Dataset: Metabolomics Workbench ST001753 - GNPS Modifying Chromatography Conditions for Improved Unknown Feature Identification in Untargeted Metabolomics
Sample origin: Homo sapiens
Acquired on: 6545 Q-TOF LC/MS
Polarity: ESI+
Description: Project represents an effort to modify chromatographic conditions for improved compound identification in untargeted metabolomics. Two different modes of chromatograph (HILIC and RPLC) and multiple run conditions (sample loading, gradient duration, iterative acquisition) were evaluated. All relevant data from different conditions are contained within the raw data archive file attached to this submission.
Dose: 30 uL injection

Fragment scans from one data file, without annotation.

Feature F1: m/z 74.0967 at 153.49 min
44.050 385
45.057 29
46.066 999
74.096 188

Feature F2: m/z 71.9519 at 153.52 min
42.034 223
44.013 79
44.051 260
44.081 12
55.935 104
55.957 178
56.050 153
57.058 80
70.065 76
71.952 999

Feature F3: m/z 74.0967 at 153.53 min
44.050 363
45.057 58
46.066 999
57.934 20
74.096 184

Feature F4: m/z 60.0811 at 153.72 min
41.038 27
42.034 46
44.050 999
45.058 209
60.081 162

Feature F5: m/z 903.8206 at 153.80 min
603.534 440
604.538 999
605.540 76
886.788 29
903.819 281

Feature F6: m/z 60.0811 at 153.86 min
43.019 80
44.050 999
45.058 236
60.081 171

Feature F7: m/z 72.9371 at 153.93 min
43.018 157
44.013 33
44.050 101
44.997 25
45.032 47
55.934 564
72.937 999

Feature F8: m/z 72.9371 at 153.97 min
42.035 39
43.018 58
43.055 24
44.014 41
44.049 76
44.996 39
45.035 180
55.935 994
57.057 54
72.937 999

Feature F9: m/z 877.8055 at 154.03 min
575.498 126
576.504 188
577.517 370
578.520 999
579.524 165
580.537 116
603.529 248
604.534 598
605.543 96
877.798 465

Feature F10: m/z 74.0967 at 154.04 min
42.034 25
44.050 376
45.058 68
46.065 999
74.096 247

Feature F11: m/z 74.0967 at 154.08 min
44.050 424
45.057 39
46.066 999
74.097 283

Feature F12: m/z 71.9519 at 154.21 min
41.039 41
42.033 60
44.050 460
55.055 97
55.934 47
55.957 80
57.058 60
70.066 18
71.952 999

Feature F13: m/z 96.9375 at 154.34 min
52.949 133
54.937 440
55.945 999
56.050 997
56.079 26
56.992 219
62.983 458

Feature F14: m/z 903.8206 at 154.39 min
603.534 432
604.538 999
605.540 89
886.789 26
903.819 269

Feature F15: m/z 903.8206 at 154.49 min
603.534 443
604.538 999
605.541 78
886.792 25
903.818 290

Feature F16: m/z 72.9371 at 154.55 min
41.038 71
43.018 113
45.034 442
46.065 96
55.935 878
72.937 999

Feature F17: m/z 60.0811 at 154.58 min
43.018 61
44.050 999
45.058 318
60.082 118

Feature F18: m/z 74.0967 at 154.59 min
44.050 370
45.058 42
46.065 999
74.097 180

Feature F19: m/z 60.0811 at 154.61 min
43.018 69
44.050 999
45.058 290
60.081 223

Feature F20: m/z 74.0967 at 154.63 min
44.050 218
45.058 56
46.066 999
74.096 227

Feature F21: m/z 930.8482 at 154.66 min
46.066 999
930.844 124

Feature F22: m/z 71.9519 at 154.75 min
42.034 195
42.042 130
44.050 368
55.935 52
56.100 12
57.057 109
57.072 25
71.952 999

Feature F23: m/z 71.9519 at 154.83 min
42.035 262
43.953 24
44.050 282
55.934 35
55.957 100
56.048 35
57.045 36
57.056 43
65.517 12
71.952 999

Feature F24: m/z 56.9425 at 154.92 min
55.935 999
56.049 27
56.942 241
56.964 184

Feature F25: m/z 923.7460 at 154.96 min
167.937 7
790.981 6
804.142 7
828.686 9
856.453 9
859.753 6
883.009 6
923.743 999

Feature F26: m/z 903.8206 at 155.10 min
265.251 28
266.252 21
339.288 20
603.531 497
604.537 999
605.538 117
886.793 23
903.815 247

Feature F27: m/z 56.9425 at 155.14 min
54.938 31
56.942 999

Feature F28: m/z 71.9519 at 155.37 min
42.035 15
44.050 46
55.935 478
55.957 157
69.935 13
71.952 999

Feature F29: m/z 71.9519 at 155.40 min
42.034 48
44.050 13
55.935 539
55.958 225
57.056 12
71.952 999

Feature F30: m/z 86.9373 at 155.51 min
41.958 36
42.965 58
53.940 120
54.938 36
55.934 50
56.942 73
58.934 41
69.934 999
70.942 620
86.936 33

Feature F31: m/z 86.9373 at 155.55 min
40.970 56
42.966 38
43.017 45
53.939 167
55.934 130
56.942 151
58.940 36
69.934 999
70.942 537
86.936 22

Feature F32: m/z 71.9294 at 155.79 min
43.952 32
44.050 138
53.938 34
55.055 53
55.935 949
55.957 130
56.935 51
57.058 24
71.929 999

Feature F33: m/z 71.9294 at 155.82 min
42.034 186
43.953 53
44.049 65
44.992 18
55.935 815
55.957 121
57.056 21
71.930 999

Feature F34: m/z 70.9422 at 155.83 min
53.940 941
55.935 177
70.942 999

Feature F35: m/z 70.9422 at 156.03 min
44.050 32
53.939 701
54.937 47
55.935 260
70.942 999

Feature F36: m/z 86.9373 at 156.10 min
53.940 275
55.935 144
56.943 275
57.934 38
57.942 31
58.940 47
69.934 999
70.942 407
72.076 34
86.936 48

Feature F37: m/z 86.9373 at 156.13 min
42.966 56
45.034 38
53.939 165
55.934 89
55.956 36
56.943 245
58.939 23
69.934 999
70.942 561
86.937 73

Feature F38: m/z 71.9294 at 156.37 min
41.039 28
42.034 133
44.050 35
55.054 111
55.935 548
55.956 76
56.050 25
56.207 12
70.065 43
71.930 999

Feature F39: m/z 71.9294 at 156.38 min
42.035 67
44.050 41
53.938 22
55.055 76
55.935 782
55.957 42
56.049 34
57.056 25
70.064 24
71.929 999

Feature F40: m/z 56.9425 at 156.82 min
55.935 999
56.049 20
56.935 215
56.941 228
56.965 20

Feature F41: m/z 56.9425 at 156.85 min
55.935 999
56.051 19
56.935 251
56.941 292
56.964 28

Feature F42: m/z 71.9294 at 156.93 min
42.033 51
43.041 19
44.050 61
55.935 791
55.957 97
56.049 62
57.057 99
71.929 999

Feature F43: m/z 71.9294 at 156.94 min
42.034 129
44.050 72
55.054 67
55.935 568
56.050 47
57.027 18
57.058 36
71.930 999

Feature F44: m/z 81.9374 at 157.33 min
67.043 666
79.945 999

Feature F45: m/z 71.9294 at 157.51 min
42.035 130
55.055 133
55.935 834
55.957 130
56.049 128
56.934 19
57.058 187
71.929 999

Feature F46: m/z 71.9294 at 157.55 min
40.231 11
42.033 43
44.049 42
53.939 33
55.054 133
55.934 456
56.049 35
56.761 12
57.057 116
71.929 999

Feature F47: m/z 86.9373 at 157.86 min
40.971 114
42.965 46
43.018 146
53.939 303
55.934 184
56.942 187
57.932 92
69.068 49
69.934 999
70.942 354

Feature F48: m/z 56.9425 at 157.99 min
41.040 40
56.941 999

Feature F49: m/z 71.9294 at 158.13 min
42.034 248
44.050 126
53.038 80
55.054 68
55.935 743
55.956 157
56.049 263
56.934 42
57.057 254
71.929 999

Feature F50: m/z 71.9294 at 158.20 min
42.034 427
44.049 83
55.054 353
55.511 22
55.935 739
55.957 80
56.050 173
56.966 67
57.058 264
71.930 999

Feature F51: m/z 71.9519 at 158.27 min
42.034 233
43.455 24
44.050 141
55.054 103
55.935 999
55.956 140
56.051 102
57.057 236
70.065 59
71.952 545

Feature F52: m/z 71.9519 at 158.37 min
42.035 143
44.050 59
55.054 117
55.935 821
55.957 171
56.049 92
56.926 61
57.058 367
57.971 52
71.952 999

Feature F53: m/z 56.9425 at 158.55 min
55.935 999
55.975 5
56.049 75
56.942 285
56.965 139
56.988 12
57.051 18

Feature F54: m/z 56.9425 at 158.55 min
55.935 999
56.050 77
56.942 325
56.965 123

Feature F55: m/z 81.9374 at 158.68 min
55.042 595
55.934 471
64.943 341
65.038 999
65.061 72
67.040 154
67.952 511
79.054 780
80.048 381

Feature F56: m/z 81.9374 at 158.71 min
41.038 161
53.037 802
53.051 125
54.034 871
54.069 22
55.934 999
67.042 408
79.942 891
80.048 268

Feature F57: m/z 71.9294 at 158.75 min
42.034 176
43.455 50
44.050 54
55.054 47
55.935 724
55.957 88
56.049 102
57.058 254
70.063 63
71.930 999

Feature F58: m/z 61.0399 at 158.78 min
44.014 999
45.054 30
49.987 24
61.040 129

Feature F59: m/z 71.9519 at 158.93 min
42.034 197
44.050 79
53.039 27
55.055 30
55.935 156
55.957 51
56.050 9
56.964 30
57.058 128
71.952 999

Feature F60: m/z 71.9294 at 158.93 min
42.034 287
43.042 70
43.953 90
44.014 37
44.050 182
55.935 828
55.957 62
56.049 62
57.057 62
71.929 999
